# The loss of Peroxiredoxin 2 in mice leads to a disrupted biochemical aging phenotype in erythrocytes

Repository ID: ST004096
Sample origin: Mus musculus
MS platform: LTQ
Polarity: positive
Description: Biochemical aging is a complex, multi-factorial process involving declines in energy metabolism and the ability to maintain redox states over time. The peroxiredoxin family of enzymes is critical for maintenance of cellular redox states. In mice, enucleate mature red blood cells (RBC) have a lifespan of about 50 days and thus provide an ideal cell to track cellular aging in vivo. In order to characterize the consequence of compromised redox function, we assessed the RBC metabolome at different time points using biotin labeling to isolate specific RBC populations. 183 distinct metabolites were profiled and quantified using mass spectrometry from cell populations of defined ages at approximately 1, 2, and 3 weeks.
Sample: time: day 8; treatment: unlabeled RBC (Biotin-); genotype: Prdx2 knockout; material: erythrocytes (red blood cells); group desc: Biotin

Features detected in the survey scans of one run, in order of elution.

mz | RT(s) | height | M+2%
195.1 | 161 | 8.3e4 | -
344.2 | 161 | 5.9e4 | -
404.2 | 161 | 2.3e4 | 18
138.2 | 161 | 1.7e4 | -
213.1 | 161 | 1.6e4 | -
189.1 | 161 | 1.5e4 | -
295.1 | 161 | 1.3e4 | -
357.4 | 161 | 5.3e4 | -
394.4 | 161 | 4.3e4 | -
363.2 | 161 | 2.7e4 | -
233.2 | 161 | 2.0e4 | -
124.1 | 162 | 8.5e4 | -
258.0 | 162 | 2.0e4 | -
235.0 | 162 | 1.6e4 | -
341.2 | 162 | 1.4e4 | -
154.1 | 162 | 1.2e4 | -
121.1 | 162 | 4.6e4 | -
372.1 | 162 | 2.5e4 | -
164.0 | 163 | 4.2e4 | -
209.9 | 163 | 3.9e4 | -
148.2 | 163 | 2.4e4 | -
209.1 | 163 | 4.2e4 | -
177.0 | 163 | 2.4e4 | -
161.0 | 163 | 2.0e4 | -
220.0 | 163 | 1.6e4 | -
654.1 | 163 | 1.3e4 | -
156.1 | 164 | 4.8e4 | -
369.1 | 164 | 3.1e4 | -
593.0 | 164 | 3.0e4 | -
333.9 | 164 | 2.6e4 | -
318.1 | 164 | 2.2e4 | -
362.0 | 164 | 1.4e4 | -
353.0 | 164 | 1.3e4 | -
326.7 | 164 | 1.2e4 | -
413.2 | 164 | 2.6e4 | -
226.1 | 164 | 2.4e4 | -
262.1 | 164 | 2.2e4 | -
482.8 | 164 | 2.1e4 | -
352.0 | 164 | 1.9e4 | -
301.9 | 164 | 1.9e4 | -
